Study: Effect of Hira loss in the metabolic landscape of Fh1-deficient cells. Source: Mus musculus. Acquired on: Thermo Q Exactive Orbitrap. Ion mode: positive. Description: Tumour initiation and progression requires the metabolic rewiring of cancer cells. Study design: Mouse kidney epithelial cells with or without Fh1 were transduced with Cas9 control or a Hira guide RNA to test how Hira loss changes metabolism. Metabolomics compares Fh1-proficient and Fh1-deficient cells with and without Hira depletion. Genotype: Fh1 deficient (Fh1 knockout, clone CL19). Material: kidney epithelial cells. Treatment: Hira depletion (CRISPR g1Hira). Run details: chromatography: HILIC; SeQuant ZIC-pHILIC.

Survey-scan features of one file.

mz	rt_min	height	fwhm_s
243.133	6.97	2.0e5	21
162.121	6.99	9.7e5	12
365.206	6.99	7.8e5	64
437.132	6.99	2.3e5	13
162.100	6.99	2.2e5	15
164.070	7.01	2.2e5	16
213.094	7.03	1.8e6	69
162.118	7.03	8.5e5	17
163.109	7.03	6.8e5	20
206.081	7.03	3.3e5	19
164.119	7.03	2.5e5	17
79.021	7.04	2.1e6	12
164.116	7.04	1.1e6	17
135.101	7.04	2.7e5	5
421.199	7.04	2.4e5	14
212.133	7.04	2.3e5	6
221.138	7.04	2.2e5	8
162.125	7.04	2.1e5	7
223.107	7.06	1.4e6	27
162.107	7.06	7.5e5	12
98.984	7.06	4.7e5	35
369.213	7.06	2.7e5	20
212.128	7.06	2.4e5	29
212.012	7.06	2.3e5	14
180.159	7.06	2.3e5	3
209.069	7.06	2.0e5	9
182.089	7.08	6.4e5	25
212.078	7.08	6.1e5	45
422.183	7.08	4.1e5	44
188.092	7.08	2.7e5	10
183.078	7.10	6.3e5	24
168.069	7.10	4.9e5	42
91.054	7.10	2.9e5	27
182.074	7.12	6.1e5	6
193.095	7.12	6.1e5	23
226.045	7.12	5.2e5	20
121.065	7.12	3.9e5	22
175.108	7.12	2.2e5	8
438.178	7.14	3.1e5	8
344.227	7.14	2.8e5	17
213.112	7.14	2.6e5	91
212.115	7.16	3.6e5	20
79.228	7.16	2.7e5	7
308.090	7.18	2.9e5	30
178.122	7.20	6.7e5	20
79.006	7.20	2.6e5	10
79.450	7.20	2.6e5	9
212.073	7.20	2.1e5	14
336.147	7.24	2.0e5	14
79.021	7.26	2.3e6	14
98.984	7.26	3.4e5	41
150.058	7.26	2.5e5	44
86.096	7.30	2.2e5	16
144.102	7.35	8.6e5	26
212.075	7.35	2.8e5	14
79.672	7.43	2.4e5	9
78.784	7.43	2.3e5	7
104.070	7.45	1.3e6	10
79.021	7.47	1.9e6	12
141.066	7.51	1.1e6	31
98.984	7.51	2.5e5	12
249.184	7.51	2.3e5	29
304.086	7.53	6.7e5	20
79.228	7.53	6.3e5	20
303.090	7.53	2.2e5	14
287.060	7.55	3.9e5	22
165.076	7.57	3.7e5	19
183.086	7.59	1.8e6	19
79.672	7.61	2.6e5	10
205.068	7.61	2.6e5	17
200.112	7.63	2.4e5	15
558.049	7.64	2.0e5	14
557.052	7.64	2.0e5	15
104.070	7.66	1.6e6	7
129.054	7.66	4.9e5	16
147.065	7.66	2.9e5	21
168.065	7.66	2.0e5	39
188.092	7.66	1.9e5	17
88.076	7.68	6.8e5	19
447.050	7.68	3.8e5	26
127.050	7.68	3.0e5	42
498.056	7.68	2.3e5	22
553.058	7.70	1.4e6	28
551.061	7.70	9.2e5	29
79.228	7.70	8.2e5	12
603.064	7.70	8.0e5	30
154.050	7.70	6.4e5	34
606.060	7.70	4.1e5	17
289.040	7.70	3.4e5	29
874.070	7.70	3.2e5	17
707.074	7.72	2.0e6	38
721.053	7.72	1.2e6	38
710.069	7.72	8.6e5	28
662.059	7.72	7.8e5	38
79.007	7.72	6.8e5	29
197.092	7.72	2.1e5	19
471.555	7.72	1.9e5	13
389.056	7.74	5.5e5	38
131.047	7.76	1.0e6	20
135.066	7.76	7.7e5	27
605.061	7.78	1.2e6	35
283.049	7.78	8.2e5	37
79.450	7.78	6.4e5	31
181.037	7.78	3.1e5	30
336.052	7.80	2.1e6	35
503.050	7.80	1.6e6	39
391.053	7.80	1.4e6	37
442.059	7.80	1.4e6	36
342.044	7.80	1.2e6	38
495.062	7.80	1.2e6	37
658.065	7.80	1.1e6	29
179.040	7.80	8.6e5	34
505.047	7.80	5.1e5	36
664.056	7.80	4.1e5	34
339.047	7.80	3.2e5	16
418.553	7.80	3.0e5	16
232.042	7.80	2.0e5	28
552.059	7.82	1.7e6	29
393.050	7.82	1.2e6	37
607.058	7.82	1.2e6	32
660.062	7.82	1.1e6	38
79.228	7.82	8.8e5	8
79.007	7.82	7.1e5	8
395.047	7.82	6.7e5	29
656.068	7.82	5.8e5	38
445.053	7.82	4.8e5	24
79.672	7.82	3.4e5	15
78.785	7.82	3.2e5	26
723.050	7.82	3.1e5	38
611.052	7.82	3.1e5	28
452.044	7.82	2.7e5	28
344.042	7.82	2.7e5	26
875.070	7.82	2.4e5	17
417.554	7.82	2.2e5	27
502.050	7.82	2.2e5	9
549.064	7.82	2.2e5	13
450.047	7.84	9.0e5	37
550.061	7.84	7.0e5	31
199.108	7.84	6.5e5	31
500.053	7.84	2.5e5	19
472.554	7.84	2.0e5	13
285.046	7.86	1.4e6	36
554.056	7.86	1.3e6	29
131.047	7.86	1.2e6	7
177.043	7.86	9.1e5	39
130.050	7.86	8.2e5	38
287.043	7.86	7.7e5	37
220.118	7.86	5.2e5	36
872.074	7.86	2.5e5	6
185.097	7.86	2.4e5	28
397.044	7.86	2.1e5	24
144.065	7.90	6.3e5	55
120.081	7.90	3.0e5	71
308.091	7.90	2.7e5	19
287.060	7.90	2.7e5	5
141.066	7.91	1.3e6	31
205.068	7.93	8.4e5	5
313.175	7.93	6.7e5	21
130.123	7.93	5.5e5	72
98.984	7.93	4.5e5	14
240.142	7.93	2.7e5	13
153.066	7.93	2.5e5	52
151.086	7.93	2.2e5	17
199.180	7.93	2.0e5	8
170.092	7.95	1.6e6	20
241.154	7.95	1.2e6	20
123.055	7.95	1.0e6	20
207.124	7.95	9.8e5	68
228.123	7.95	5.8e5	20
158.081	7.95	5.1e5	21
172.097	7.95	3.5e5	75
212.072	7.95	2.5e5	22
181.097	7.95	2.0e5	46
400.243	7.97	2.3e6	20
323.174	7.97	1.2e6	17
139.050	7.97	6.1e5	24
195.122	7.97	4.4e5	21
147.022	7.97	3.9e5	8
386.195	7.97	3.9e5	10
112.076	7.97	3.7e5	20
274.187	7.97	3.2e5	16
262.143	7.97	3.0e5	20
258.153	7.97	2.7e5	21
225.123	7.97	2.5e5	19
150.058	7.97	2.5e5	17
114.055	7.97	2.5e5	10
162.043	7.97	2.3e5	7
343.153	7.97	2.1e5	9
248.169	7.97	2.0e5	10
79.021	7.99	2.3e6	23
132.065	7.99	7.4e5	14
138.066	7.99	3.2e5	26
147.076	7.99	2.2e5	14
148.097	8.01	5.8e5	13
156.138	8.01	3.2e5	21
276.066	8.01	2.8e5	12
265.165	8.01	2.4e5	9
243.149	8.01	2.3e5	16
237.169	8.01	2.3e5	31
166.053	8.03	1.8e6	8
